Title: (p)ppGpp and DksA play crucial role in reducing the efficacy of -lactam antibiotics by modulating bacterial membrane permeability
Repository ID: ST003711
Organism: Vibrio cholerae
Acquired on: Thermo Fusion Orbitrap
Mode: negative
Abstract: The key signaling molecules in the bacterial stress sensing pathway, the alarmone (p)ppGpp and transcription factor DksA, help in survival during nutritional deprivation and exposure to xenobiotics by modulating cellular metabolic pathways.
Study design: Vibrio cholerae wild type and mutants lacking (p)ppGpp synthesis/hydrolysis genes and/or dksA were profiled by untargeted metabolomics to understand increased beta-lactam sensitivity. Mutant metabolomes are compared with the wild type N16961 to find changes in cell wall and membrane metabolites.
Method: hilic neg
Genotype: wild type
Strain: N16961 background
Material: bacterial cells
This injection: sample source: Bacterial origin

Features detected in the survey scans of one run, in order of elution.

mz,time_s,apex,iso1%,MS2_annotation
118.931,241,6.9e4,-,
137.036,241,6.8e4,-,C6H5N2O2-
245.043,242,7.9e5,7,C6H14O8P-
118.931,246,7.2e4,-,
116.928,248,1.2e5,-,
146.046,253,1.2e6,5,
116.035,253,7.4e4,-,
219.978,253,6.3e4,-,
367.136,253,6.2e4,-,
158.989,255,5.9e4,-,
131.091,262,6.4e4,-,
108.902,264,2.5e5,-,
110.899,264,1.7e5,-,
258.764,264,6.5e4,-,
332.697,265,6.5e4,-,
128.959,267,7.3e4,-,
128.035,271,3.6e5,6,
185.045,278,4.1e5,10,C8H9O5-
267.074,278,1.3e5,-,C10H11N4O5-
146.046,278,1.2e5,-,
274.093,278,6.5e4,-,
164.072,280,6.6e5,9,C9H11NO2 [M-H]-
141.056,280,2.0e5,-,
256.059,281,1.6e6,10,
97.066,281,1.7e5,7,
283.078,281,1.5e5,9,
220.083,281,6.6e4,9,C8H14NO6-
215.033,283,3.3e5,-,
179.056,283,5.6e4,-,
130.087,287,2.2e6,6,C6H12NO2-
117.019,288,3.1e6,4,
73.029,288,2.7e5,3,
344.183,288,1.3e5,15,C15H26N3O6-
338.110,288,7.7e4,-,C12H20NO10-
99.009,288,7.4e4,-,
190.952,288,5.5e4,-,
217.030,296,1.0e5,8,
282.085,297,1.1e6,11,C10H12N5O5-
318.061,297,2.4e5,12,
237.062,297,2.3e5,-,C8H13O8-
601.153,297,9.2e4,26,
187.072,299,6.6e4,-,
336.094,306,6.7e4,-,
261.055,308,1.5e5,8,C9H13N2O5S-
92.928,308,8.5e4,-,
255.822,308,7.5e4,-,
94.925,308,5.6e4,-,
160.842,310,2.2e5,5,
164.836,310,6.6e4,-,
257.819,310,6.5e4,-,
115.004,312,1.5e6,4,
231.015,312,1.5e5,9,C8H7O8-
188.936,312,1.1e5,-,
71.014,312,1.0e5,-,
148.044,319,3.4e5,5,
197.808,319,1.6e5,-,
195.811,319,1.2e5,-,
199.805,319,7.0e4,-,
117.019,322,1.8e6,5,C4H5O4-
73.029,322,1.7e5,3,
217.048,326,3.1e5,7,
181.072,326,1.9e5,6,C6H13O6-
159.077,326,5.7e4,8,C6H11N2O3-
358.199,326,5.7e4,19,
128.959,326,5.6e4,-,
215.033,328,2.1e6,7,
147.030,329,4.6e5,5,C5H7O5-
129.019,329,1.3e5,5,
179.056,331,4.7e5,7,
146.082,331,1.9e5,6,C6H12NO3-
89.024,331,1.3e5,-,
161.045,331,1.0e5,6,C6H9O5-
113.024,331,8.9e4,7,
143.035,331,8.7e4,8,C6H7O4-
499.650,331,6.4e4,34,
225.062,331,5.9e4,9,
116.072,333,1.3e6,5,
239.077,333,7.1e4,9,C8H15O8-
508.655,333,6.8e4,37,
180.067,335,2.0e5,-,
71.014,335,1.1e5,4,
174.041,336,1.6e5,8,
135.018,336,6.8e4,-,
114.056,340,7.3e5,5,
245.043,340,1.5e5,7,C6H14O8P-
145.014,344,5.5e5,5,C5H5O5-
256.903,344,5.9e4,-,
217.003,345,2.3e5,7,
142.975,347,3.5e5,-,
237.062,349,1.2e5,10,C8H13O8-
127.001,349,1.0e5,-,
132.946,349,8.4e4,-,
101.024,354,2.8e5,5,C4H5O3-
257.934,354,1.2e5,-,
403.556,354,7.3e4,-,
134.894,354,7.2e4,-,
174.041,356,6.2e5,-,
147.030,356,5.3e5,4,
369.011,356,5.1e5,10,
129.019,356,2.1e5,5,
554.020,356,1.9e5,17,
353.037,356,1.7e5,11,
538.046,356,9.6e4,-,
739.030,356,7.2e4,-,
146.046,358,3.7e7,5,C5H8NO4-
128.035,358,4.2e6,6,
102.056,358,2.0e6,4,C4H8NO2-
331.055,358,1.6e6,11,
315.081,358,2.7e5,10,C10H16N2NaO8-
229.035,358,2.1e5,8,
516.064,358,1.6e5,-,
267.018,358,1.5e5,-,C8H11O8S-
147.043,358,1.3e5,-,
184.002,358,1.3e5,8,
293.099,358,9.7e4,-,
743.074,358,7.0e4,22,
308.992,358,6.9e4,-,
156.030,358,6.8e4,-,
159.077,358,6.1e4,-,
133.014,359,1.7e7,4,C4H5O5-
115.004,359,2.0e6,4,
606.075,359,9.1e5,18,
558.065,359,8.3e5,16,C15H22N5O14P2-
338.544,359,2.9e5,24,
71.014,359,1.9e5,-,
678.096,359,1.6e5,21,
247.046,359,1.3e5,10,
644.031,359,8.4e4,17,
146.067,359,6.5e4,-,
791.084,359,5.8e4,-,
260.078,361,2.6e5,10,
233.030,361,2.4e5,8,C8H9O8-
98.025,361,2.2e5,-,
246.062,361,1.9e5,10,
96.960,361,1.8e5,-,
132.030,361,1.7e5,15,C4H7NO4 [M-H]-
145.014,361,1.5e5,-,C5H5O5-
242.067,361,1.3e5,11,
228.052,361,8.9e4,7,
717.295,361,8.3e4,31,
305.028,361,8.2e4,-,
356.016,361,8.0e4,-,
531.065,361,7.2e4,-,
302.534,361,6.5e4,23,
493.109,361,6.3e4,16,
281.969,361,5.8e4,-,
358.144,361,5.7e4,32,
323.029,363,7.2e5,10,
88.040,363,4.2e5,3,
565.048,365,3.1e5,16,Uridine diphosphate glucose; C15H24N2O17P2 [M-H]-
160.061,365,2.8e5,6,
290.088,365,8.1e4,-,
321.049,365,6.7e4,-,
191.020,366,6.6e6,7,Citric acid; C6H8O7 [M-H]-
229.012,366,6.5e5,5,
111.009,366,5.6e5,5,
244.023,366,2.9e5,6,C5H11NO8P-
233.078,366,2.5e5,9,
318.060,366,2.0e5,8,C8H17NO10P-
173.009,366,1.7e5,8,C6H5O6-
281.979,366,1.7e5,-,
247.094,366,1.2e5,8,C9H15N2O6-
213.017,366,9.9e4,-,
293.099,366,7.7e4,-,
488.162,366,7.5e4,-,
687.108,366,5.7e4,18,
118.051,368,3.9e5,4,C4H8NO3-
300.049,368,2.7e5,-,
289.104,368,1.3e5,-,C11H17N2O7-
343.050,368,1.0e5,24,
316.044,368,9.2e4,-,
618.086,368,8.4e4,18,
330.061,368,7.8e4,-,
184.986,368,6.5e4,-,
217.083,368,5.8e4,-,
275.089,368,5.7e4,-,
595.664,370,6.2e5,49,
168.991,370,4.2e5,3,C3H6O6P-
444.033,370,1.1e5,10,C10H16N5O11P2-
516.054,370,6.5e4,-,
493.027,370,6.3e4,-,
346.056,372,1.8e6,11,
171.006,372,1.8e6,3,C3H8O6P-
341.005,372,2.1e5,-,C6H15O12P2-
343.020,372,1.1e5,-,
535.085,372,1.0e5,45,
305.028,372,8.9e4,-,
318.512,372,8.8e4,-,
431.036,372,8.3e4,-,
303.012,372,6.7e4,-,
429.021,372,6.0e4,-,
518.070,372,5.8e4,17,
495.043,372,5.6e4,-,
401.026,372,5.6e4,-,
154.975,374,2.2e5,-,
74.025,374,1.1e5,-,
524.627,374,7.6e4,43,
268.984,374,7.1e4,-,
326.989,374,6.1e4,-,
230.530,374,5.9e4,16,
245.114,375,1.9e5,11,
227.104,375,7.8e4,11,
138.980,375,7.1e4,-,
145.062,377,2.4e5,-,C5H9N2O3-
259.023,379,2.7e6,7,
322.045,379,3.8e5,10,
426.022,379,9.3e4,12,
519.052,379,7.7e4,14,
394.955,379,7.2e4,-,
187.109,381,4.1e5,8,
357.000,381,4.1e5,7,C6H15O13P2-
362.051,381,3.5e5,11,
341.109,381,2.4e5,13,
338.989,381,2.2e5,7,C6H13O12P2-
131.046,381,2.1e5,-,
439.086,381,1.6e5,12,C12H24O15P-
161.045,381,1.0e5,-,
305.069,381,9.6e4,-,
377.086,381,9.4e4,14,
611.145,381,9.3e4,18,
401.130,381,9.0e4,19,
104.035,381,7.2e4,-,
492.932,381,6.0e4,-,
96.969,382,2.6e6,-,H2O4P-
194.947,382,7.2e5,-,
78.959,382,4.4e5,-,
176.936,382,3.4e5,-,
292.924,382,1.7e5,-,
196.895,382,5.7e4,-,
214.049,384,4.0e5,5,C5H13NO6P-
232.902,384,1.8e5,-,
330.880,384,1.7e5,-,
428.856,384,9.8e4,-,
174.088,384,7.1e4,-,
466.812,384,6.5e4,-,
564.789,384,6.2e4,-,
460.205,386,1.4e5,19,C18H30N5O9-
368.835,388,8.4e4,-,
134.894,391,6.8e4,-,
154.062,393,1.5e5,8,C6H8N3O2-
170.902,393,8.3e4,-,
250.133,397,1.7e5,10,
134.894,397,6.7e4,-,
121.029,398,6.7e4,-,
563.183,402,2.6e5,22,
503.162,402,2.3e5,16,
539.139,402,8.8e4,18,
98.967,404,5.8e4,-,
108.902,407,6.2e4,-,
116.972,409,6.0e4,-,
235.076,411,1.3e5,9,C8H15N2O4S-
89.024,411,7.2e4,-,
665.215,416,3.6e5,28,
189.088,416,2.8e5,9,C7H13N2O4-
725.236,416,1.0e5,30,
155.002,416,7.8e4,-,
701.192,416,5.6e4,27,
89.024,421,6.3e4,-,
827.268,423,1.1e5,28,
294.903,428,2.3e5,8,
156.966,428,5.9e4,-,
156.991,430,3.1e7,4,
352.945,430,3.5e6,9,
142.975,430,3.4e6,3,
254.968,430,2.1e6,6,
450.922,430,1.5e6,11,
310.935,430,8.2e5,7,
408.911,430,7.3e5,8,
338.929,430,6.7e5,9,
548.899,430,5.2e5,15,
506.888,430,4.4e5,11,
436.906,430,3.4e5,11,
240.952,430,2.9e5,-,
392.880,430,2.3e5,7,
588.834,430,2.3e5,13,
686.811,430,2.2e5,13,
646.876,430,2.2e5,-,
132.946,430,2.0e5,-,
394.896,430,1.7e5,7,
490.857,430,1.6e5,10,
534.884,430,1.4e5,-,
296.919,430,1.3e5,6,
128.959,430,1.2e5,-,
784.789,430,1.2e5,-,
492.873,430,1.1e5,9,
648.875,430,9.6e4,-,
604.866,430,9.5e4,-,
648.856,430,7.7e4,-,
452.902,430,7.6e4,-,
328.901,430,7.4e4,-,
158.970,430,7.2e4,-,
550.879,430,7.2e4,-,
574.819,430,6.9e4,11,
672.796,430,6.8e4,15,
324.914,430,6.1e4,-,
134.943,432,6.3e4,-,
238.994,434,5.0e5,7,
336.971,434,4.4e5,8,
434.948,434,1.4e5,-,
322.955,434,8.8e4,-,
224.978,434,7.1e4,-,
320.997,436,7.4e5,-,
278.987,436,2.4e5,-,
306.982,436,1.3e5,-,
360.990,437,2.3e5,-,
119.017,437,6.8e4,-,
179.038,437,6.7e4,-,
227.005,437,6.2e4,-,
140.997,439,1.4e5,-,
116.972,441,3.5e5,2,
276.992,441,2.0e5,-,
248.997,441,1.7e5,-,
280.979,441,1.5e5,-,
141.036,441,1.4e5,-,
478.975,441,1.1e5,-,
140.572,441,1.1e5,-,
532.983,441,6.0e4,-,
194.989,441,6.0e4,-,
127.001,442,7.1e6,3,
331.000,442,2.6e5,10,
112.985,442,2.1e5,-,
358.995,442,2.0e5,9,
140.996,442,1.5e5,-,
413.003,442,1.4e5,9,
440.998,442,1.2e5,-,
396.972,442,1.0e5,-,
523.001,442,9.9e4,19,
696.989,442,9.0e4,-,
762.961,442,7.3e4,-,
586.974,442,6.5e4,-,
605.005,442,6.4e4,-,
373.011,444,2.7e6,10,
455.014,444,1.7e6,11,
209.004,444,1.3e6,5,
537.017,444,1.2e6,14,
701.023,444,4.7e5,21,
99.006,444,4.0e5,3,
642.981,444,1.5e5,15,
615.996,444,1.4e5,-,
724.984,444,1.3e5,17,
495.006,444,1.2e5,14,
141.032,444,1.2e5,-,
141.000,444,1.0e5,-,
926.968,444,9.5e4,-,
690.992,444,7.4e4,-,
649.989,444,5.9e4,-,
970.995,444,5.9e4,-,
141.017,446,8.8e7,4,
305.023,446,2.5e7,9,
387.026,446,1.9e7,11,
223.020,446,1.4e7,7,
469.029,446,1.1e7,13,
551.032,446,6.9e6,16,
633.035,446,4.1e6,16,
291.008,446,3.1e6,8,
715.039,446,2.3e6,18,
345.016,446,1.8e6,7,
263.013,446,1.4e6,6,
574.994,446,1.0e6,12,
656.997,446,9.9e5,15,
427.019,446,9.4e5,10,
797.042,446,7.6e5,21,
739.000,446,7.6e5,16,
619.020,446,7.6e5,17,
492.991,446,7.1e5,13,
509.022,446,6.5e5,14,
410.987,446,5.3e5,11,
821.004,446,5.3e5,23,
903.007,446,4.3e5,23,
879.045,446,4.1e5,16,
181.009,446,3.5e5,4,
731.013,446,2.4e5,22,
985.010,446,2.1e5,33,
591.025,446,2.1e5,17,
783.026,446,2.0e5,14,
124.001,446,1.9e5,-,
560.978,446,1.5e5,13,
362.982,446,1.4e5,-,
961.049,446,1.4e5,27,
444.985,446,1.4e5,-,
697.999,446,1.3e5,17,
780.002,446,1.3e5,-,
844.964,446,1.1e5,-,
806.988,446,1.1e5,-,
865.030,446,1.1e5,19,
888.991,446,1.1e5,17,
608.990,446,9.5e4,-,
668.978,446,9.4e4,52,
778.993,446,9.0e4,-,
709.979,446,8.8e4,-,
750.981,446,8.4e4,-,
614.986,446,8.1e4,-,
791.983,446,8.0e4,-,
862.004,446,7.6e4,-,
526.988,446,7.5e4,-,
768.021,446,7.4e4,-,
627.976,446,7.4e4,44,
809.023,446,7.2e4,-,
891.026,446,7.0e4,-,
727.019,446,6.8e4,-,
